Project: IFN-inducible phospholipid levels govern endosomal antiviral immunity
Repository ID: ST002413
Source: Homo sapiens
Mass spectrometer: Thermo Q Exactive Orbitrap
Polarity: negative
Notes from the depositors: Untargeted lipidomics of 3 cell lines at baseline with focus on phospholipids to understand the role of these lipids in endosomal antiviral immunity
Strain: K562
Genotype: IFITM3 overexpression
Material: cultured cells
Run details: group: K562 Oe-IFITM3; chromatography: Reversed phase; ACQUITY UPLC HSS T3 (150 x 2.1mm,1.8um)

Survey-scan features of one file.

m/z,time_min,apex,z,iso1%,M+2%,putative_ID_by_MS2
153.103,0.55,3.3e4,1,14,-,
667.068,0.89,4.9e4,1,37,61,
628.059,0.89,3.6e4,-,-,-,
606.077,0.91,3.9e5,1,21,5,
565.050,0.91,1.9e5,1,18,-,Uridine diphosphate glucose; C15H24N2O17P2 [M-H]-
443.000,0.93,1.8e5,-,-,-,
662.105,0.93,1.8e5,-,-,-,
305.070,0.93,1.3e5,2,26,-,
540.056,0.95,1.0e5,-,-,-,
196.895,0.98,3.3e6,-,-,-,
343.074,0.98,2.7e6,1,22,4,
178.884,0.98,2.0e6,-,-,-,
174.041,0.98,8.6e5,1,6,-,
611.147,0.98,7.4e5,1,25,10,
586.857,0.98,4.0e5,-,-,-,
299.084,0.98,2.1e5,1,21,-,
447.819,0.98,2.0e5,-,-,-,
320.064,0.98,2.0e5,1,16,-,C11H14NO10-
426.024,0.98,1.7e5,-,-,-,
302.053,0.98,1.7e5,-,-,-,
402.996,0.98,1.5e5,-,-,-,
259.023,0.98,1.5e5,-,-,-,
238.942,0.98,1.4e5,-,-,-,
446.822,0.98,1.2e5,-,-,-,
150.012,0.98,1.2e5,-,-,-,
428.848,0.98,1.2e5,-,-,-,
760.082,0.98,1.1e5,-,-,-,
198.893,0.98,1.0e5,-,-,-,
330.872,0.98,9.0e4,-,-,-,
346.057,0.98,7.5e4,-,-,-,
304.062,0.98,7.1e4,-,-,-,
240.052,0.98,6.6e4,-,-,-,
349.842,0.98,6.1e4,-,-,-,
236.862,0.98,6.1e4,-,-,-,
180.882,0.98,5.9e4,-,-,-,
173.009,0.98,5.7e4,-,-,-,
412.871,0.98,5.6e4,-,-,-,
323.030,0.98,5.4e4,-,-,-,
425.082,0.98,5.2e4,-,-,-,
312.861,0.98,5.2e4,-,-,-,
274.851,0.98,4.6e4,-,-,-,
244.862,0.98,4.5e4,-,-,-,
272.850,0.98,3.9e4,-,-,-,
333.060,0.98,3.8e4,-,-,-,
303.085,0.98,3.8e4,-,-,-,
241.861,0.98,3.7e4,-,-,-,
567.779,0.98,3.5e4,-,-,-,
271.851,0.98,3.5e4,-,-,-,
352.084,0.98,3.3e4,-,-,-,
194.946,1.00,3.3e7,-,-,-,
176.936,1.00,2.7e7,-,-,-,
292.924,1.00,5.6e6,-,-,-,
441.051,1.00,4.5e6,1,21,4,
158.925,1.00,2.1e6,-,-,-,
331.073,1.00,1.8e6,1,12,-,
191.020,1.00,1.7e6,1,8,-,Citric acid; C6H8O7 [M-H]-
272.090,1.00,4.0e5,1,11,-,
197.895,1.00,3.6e5,1,10,-,
179.884,1.00,2.0e5,-,-,-,
505.990,1.00,1.1e5,-,-,-,
242.860,1.00,1.1e5,-,-,-,
177.860,1.00,9.5e4,-,-,-,
154.975,1.00,7.2e4,-,-,-,
239.861,1.00,6.5e4,-,-,-,
255.093,1.00,5.1e4,-,-,-,
238.860,1.00,4.3e4,-,-,-,
229.012,1.00,3.7e4,-,-,-,
359.068,1.00,3.5e4,-,-,-,
237.092,1.02,8.7e6,-,-,-,
187.097,1.02,1.4e5,-,-,-,
154.928,1.04,5.3e6,-,-,-,
256.935,1.06,2.1e6,-,-,-,
258.914,1.06,1.7e6,-,-,-,
340.918,1.06,1.4e6,-,-,-,
176.928,1.06,3.6e5,-,-,-,
362.983,1.08,1.2e7,1,10,33,
444.986,1.08,1.1e7,1,10,31,
280.980,1.08,7.2e6,1,7,32,
338.939,1.08,4.6e6,-,-,-,
282.959,1.08,3.6e6,-,-,-,
348.967,1.08,3.6e6,-,-,-,
584.949,1.08,3.5e6,-,-,-,
420.942,1.08,3.5e6,-,-,-,
430.971,1.08,3.5e6,1,9,34,
666.952,1.08,3.0e6,-,-,-,
340.935,1.08,2.9e6,-,-,-,
364.962,1.08,2.7e6,-,-,-,
422.939,1.08,2.2e6,-,-,-,
748.956,1.08,2.2e6,-,-,-,
586.946,1.08,2.0e6,-,-,-,
668.951,1.08,2.0e6,-,-,-,
266.964,1.08,1.9e6,-,-,-,
198.976,1.08,1.9e6,-,-,-,
830.959,1.08,1.8e6,-,-,-,
652.937,1.08,1.6e6,-,-,-,
570.933,1.08,1.6e6,-,-,-,
750.953,1.08,1.4e6,-,-,-,
734.940,1.08,1.3e6,-,-,-,
350.964,1.08,1.3e6,-,-,-,
644.906,1.08,1.3e6,-,-,-,
